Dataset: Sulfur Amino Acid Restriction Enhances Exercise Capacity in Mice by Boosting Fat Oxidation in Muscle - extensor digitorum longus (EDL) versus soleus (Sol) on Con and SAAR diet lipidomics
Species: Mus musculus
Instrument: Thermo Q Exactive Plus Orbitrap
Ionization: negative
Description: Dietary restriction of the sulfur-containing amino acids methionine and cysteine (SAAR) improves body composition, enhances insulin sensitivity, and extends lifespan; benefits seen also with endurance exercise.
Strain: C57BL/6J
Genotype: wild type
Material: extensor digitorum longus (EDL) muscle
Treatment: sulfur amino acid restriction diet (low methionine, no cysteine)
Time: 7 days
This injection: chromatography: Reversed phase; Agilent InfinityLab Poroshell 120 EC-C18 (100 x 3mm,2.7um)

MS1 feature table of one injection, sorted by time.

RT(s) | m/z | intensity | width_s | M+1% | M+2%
795 | 865.671 | 5.0e4 | 10 | - | -
795 | 861.488 | 5.0e4 | 11 | - | -
795 | 847.623 | 5.0e4 | 7 | - | -
795 | 407.282 | 4.5e4 | 10 | - | -
795 | 388.155 | 4.3e4 | 11 | - | -
795 | 755.627 | 2.3e4 | 8 | - | -
796 | 801.636 | 9.8e4 | 11 | 52 | -
796 | 801.590 | 7.0e4 | 10 | - | -
796 | 204.904 | 6.3e4 | 103 | - | -
796 | 801.547 | 5.5e4 | 17 | - | -
796 | 821.643 | 5.5e4 | 10 | - | -
796 | 907.635 | 4.8e4 | 11 | - | -
796 | 821.510 | 4.4e4 | 8 | - | -
796 | 371.171 | 2.1e4 | 8 | - | -
796 | 211.062 | 1.9e4 | 8 | - | -
798 | 740.502 | 1.0e5 | 10 | 51 | -
798 | 822.507 | 5.3e4 | 6 | - | -
798 | 820.512 | 4.6e4 | 17 | - | -
798 | 269.103 | 4.1e4 | 11 | - | -
798 | 721.201 | 4.0e4 | 13 | - | -
798 | 477.233 | 2.2e4 | 6 | - | -
799 | 745.941 | 1.1e5 | 7 | - | -
799 | 896.562 | 7.8e4 | 17 | 60 | -
799 | 579.535 | 7.3e4 | 11 | 44 | -
799 | 790.517 | 5.8e4 | 14 | - | -
799 | 255.362 | 4.3e4 | 6 | - | -
799 | 229.969 | 3.1e4 | 14 | - | -
802 | 936.577 | 1.1e5 | 10 | 50 | -
802 | 202.903 | 5.3e4 | 98 | - | -
802 | 812.546 | 3.6e4 | 10 | - | -
802 | 469.029 | 2.9e4 | 11 | - | -
802 | 263.165 | 2.9e4 | 20 | - | -
803 | 842.496 | 8.8e4 | 8 | - | -
803 | 688.966 | 4.4e4 | 38 | - | -
803 | 619.568 | 3.1e4 | 8 | - | -
803 | 235.097 | 3.0e4 | 17 | - | -
803 | 650.950 | 3.0e4 | 13 | - | -
805 | 239.060 | 1.1e5 | 10 | - | -
805 | 826.560 | 1.0e5 | 11 | - | -
805 | 313.078 | 9.0e4 | 8 | - | -
